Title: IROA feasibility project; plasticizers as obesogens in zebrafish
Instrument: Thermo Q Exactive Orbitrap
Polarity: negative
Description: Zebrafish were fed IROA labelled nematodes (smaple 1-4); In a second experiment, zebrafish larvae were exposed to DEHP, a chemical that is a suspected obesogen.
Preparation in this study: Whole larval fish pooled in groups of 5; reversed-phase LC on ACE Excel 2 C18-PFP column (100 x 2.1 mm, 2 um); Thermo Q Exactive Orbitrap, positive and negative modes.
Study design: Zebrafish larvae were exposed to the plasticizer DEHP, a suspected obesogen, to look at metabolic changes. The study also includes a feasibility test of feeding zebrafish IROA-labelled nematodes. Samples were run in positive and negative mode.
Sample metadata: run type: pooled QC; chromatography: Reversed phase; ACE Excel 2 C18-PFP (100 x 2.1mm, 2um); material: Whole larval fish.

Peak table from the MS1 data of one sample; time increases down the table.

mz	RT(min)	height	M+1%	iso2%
243.032	9.85	1.0e5	11	-
133.066	9.85	6.5e4	-	-
259.028	9.85	4.6e5	12	3
231.034	9.85	4.3e5	10	4
201.411	9.86	1.5e5	-	-
200.812	9.86	9.8e4	-	-
160.842	9.86	8.2e4	-	-
215.038	9.86	7.6e4	-	-
183.103	9.86	1.5e5	7	-
299.090	9.86	1.0e5	-	-
469.180	9.86	7.6e4	14	-
442.186	9.86	7.0e4	-	-
425.215	9.87	5.6e5	21	4
285.065	9.87	4.9e5	16	-
174.056	9.87	3.7e5	12	-
291.083	9.87	2.8e5	13	-
447.198	9.87	2.5e5	18	-
237.089	9.87	1.9e5	12	42
441.181	9.87	1.4e5	-	-
259.071	9.87	1.1e5	9	33
139.113	9.87	1.0e5	9	-
463.160	9.87	9.0e4	22	-
162.839	9.87	7.7e4	-	-
112.999	9.87	7.4e4	-	-
271.118	9.87	6.8e4	-	-
130.066	9.87	1.4e5	17	-
257.139	9.87	1.2e5	19	-
353.054	9.87	1.0e5	8	-
498.289	9.87	8.3e4	36	-
234.113	9.87	6.7e4	-	-
275.023	9.88	7.0e4	18	-
234.078	9.89	6.9e4	19	-
187.134	9.90	2.6e5	10	-
214.144	9.90	2.5e5	12	-
190.928	9.90	1.1e5	-	-
112.989	9.90	6.8e4	-	-
475.194	9.90	2.1e5	25	5
164.927	9.90	1.5e5	-	-
89.024	9.90	1.3e5	-	-
146.939	9.90	1.0e5	-	-
331.139	9.90	9.8e4	16	-
424.198	9.90	9.4e4	22	-
397.180	9.90	4.9e5	24	31
307.028	9.90	9.9e4	15	-
175.960	9.90	7.6e4	-	-
293.101	9.90	6.5e4	17	-
242.943	9.91	2.2e5	6	-
437.163	9.91	8.8e4	21	-
336.657	9.91	7.8e4	31	-
151.040	9.92	1.7e5	7	-
183.066	9.92	1.2e5	10	-
248.960	9.92	8.6e4	4	-
239.001	9.93	7.4e4	12	-
464.303	9.94	1.4e5	30	6
226.027	9.94	1.5e5	-	-
199.008	9.94	7.8e4	8	29
313.120	9.94	7.7e4	16	-
209.037	9.95	3.2e5	10	-
305.088	9.95	3.0e5	17	2
169.087	9.95	1.9e5	10	-
277.024	9.95	1.0e5	10	-
193.050	9.95	7.5e4	12	-
269.013	9.95	6.8e4	13	47
140.043	9.95	4.1e5	-	-
150.002	9.95	4.0e5	7	5
259.028	9.96	1.6e5	12	6
241.106	9.96	1.3e5	15	-
227.038	9.96	4.4e5	12	4
526.249	9.97	8.5e4	35	8
304.079	9.97	8.3e4	-	-
347.123	9.97	5.0e5	18	3
236.089	9.97	3.9e5	13	-
298.060	9.97	1.6e5	12	50
273.134	9.97	9.1e4	17	-
222.001	9.98	2.6e5	7	-
266.983	9.98	1.1e5	13	-
178.050	9.98	9.7e4	-	-
409.222	9.98	7.8e4	24	-
272.999	9.98	3.4e5	12	-
331.139	9.98	2.3e5	17	-
194.983	9.98	1.9e5	-	-
185.082	9.98	3.0e5	11	-
440.133	9.99	3.9e5	26	-
257.139	9.99	1.1e5	-	-
214.144	10.00	3.9e5	12	-
227.129	10.00	3.1e5	16	-
365.144	10.00	8.5e4	-	-
273.171	10.00	1.5e5	-	-
352.086	10.01	2.9e5	19	-
360.101	10.01	1.8e5	20	-
599.201	10.01	8.8e4	-	-
319.129	10.01	8.0e4	-	-
107.049	10.01	3.2e5	5	-
880.321	10.01	1.3e5	57	-
645.199	10.01	1.2e5	-	-
349.110	10.02	4.6e5	-	-
886.334	10.02	2.8e5	51	-
378.095	10.02	2.4e5	9	-
316.095	10.02	4.4e5	20	35
222.113	10.02	2.5e5	8	-
365.097	10.02	1.2e5	-	-
206.354	10.02	1.0e5	-	-
239.093	10.03	1.9e5	-	-
350.112	10.03	7.6e4	-	-
326.124	10.03	6.8e4	-	-
410.076	10.03	3.2e5	-	-
88.988	10.03	1.3e5	-	-
651.218	10.03	6.6e4	-	-
345.191	10.03	6.6e4	-	-
171.103	10.03	3.8e5	13	-
338.078	10.03	2.3e5	22	36
161.022	10.03	1.0e5	-	-
416.092	10.04	2.3e5	22	-
173.118	10.04	8.9e4	-	-
228.160	10.04	2.4e5	14	-
225.113	10.05	4.1e5	13	-
205.012	10.05	1.3e5	-	-
185.118	10.05	9.1e4	10	-
179.071	10.05	7.1e4	10	-
297.040	10.05	1.5e5	14	-
371.190	10.05	1.1e5	22	-
200.129	10.06	4.5e5	12	-
146.961	10.06	1.0e5	-	-
281.621	10.06	9.9e4	-	-
527.213	10.07	1.9e5	28	8
347.243	10.07	1.3e5	18	-
158.979	10.07	8.8e4	-	-
403.197	10.08	1.2e5	22	-
415.196	10.08	9.7e4	25	-
353.123	10.08	8.4e4	17	-
178.050	10.09	7.3e4	14	-
473.177	10.09	6.9e4	42	12
405.192	10.10	3.4e5	25	6
395.164	10.10	1.5e5	21	30
361.140	10.10	1.5e5	20	2
257.012	10.10	6.5e4	-	-
257.139	10.11	3.4e5	18	-
205.051	10.11	8.4e4	11	-
175.959	10.12	7.4e4	-	-
242.943	10.13	2.1e5	-	-
239.129	10.13	1.1e5	18	-
371.190	10.14	2.8e5	26	7
257.080	10.15	4.5e5	15	2
281.103	10.15	4.3e5	14	2
227.129	10.16	2.1e5	15	-
273.134	10.17	4.0e5	15	2
515.286	10.18	6.9e4	29	-
488.193	10.19	1.0e5	20	-
234.984	10.20	9.6e4	8	30
183.103	10.20	8.2e4	12	-
367.130	10.20	7.1e4	21	-
313.165	10.20	1.0e5	21	-
269.139	10.20	7.7e4	14	-
271.154	10.20	8.5e4	15	-
295.131	10.21	2.7e5	15	28
389.114	10.21	1.9e5	18	-
395.131	10.21	1.8e5	19	-
317.112	10.21	1.3e5	17	31
89.024	10.21	1.1e5	-	-
541.301	10.21	9.6e4	32	-
285.133	10.21	1.1e5	19	-
359.079	10.22	1.0e5	16	-
112.999	10.23	7.1e4	-	-
241.054	10.24	2.9e5	11	5
180.973	10.24	1.7e5	-	-
215.128	10.24	9.8e4	12	-
227.129	10.24	2.2e5	14	-
613.358	10.25	1.9e5	36	10
347.243	10.25	1.0e5	20	-
257.139	10.25	1.4e5	15	-
333.206	10.26	2.7e5	24	3
317.196	10.26	7.1e4	15	-
159.102	10.27	3.6e5	9	-
345.154	10.27	2.1e5	19	-
313.165	10.27	8.3e4	17	-
464.303	10.27	8.5e4	29	-
309.102	10.28	3.5e5	15	4
213.114	10.28	2.7e5	12	1
138.019	10.28	2.0e5	6	-
327.143	10.29	1.7e5	15	-
528.265	10.30	3.5e5	31	9
185.118	10.32	1.6e5	12	-
417.213	10.34	1.8e5	21	5
455.155	10.34	1.4e5	24	5
164.927	10.34	1.4e5	-	-
104.954	10.34	7.0e4	-	-
102.956	10.34	1.8e5	-	-
183.103	10.34	1.2e5	12	-
177.055	10.35	1.4e5	12	-
345.227	10.35	7.4e4	18	-
327.143	10.36	1.4e5	16	-
550.244	10.36	6.9e4	28	-
248.960	10.36	1.1e5	-	-
129.976	10.36	7.2e4	-	-
303.181	10.37	3.5e5	16	3
173.118	10.38	9.7e4	10	-
399.162	10.38	8.2e4	20	-
367.137	10.38	2.1e5	17	-
287.151	10.38	8.4e4	16	-
371.190	10.39	4.2e5	22	5
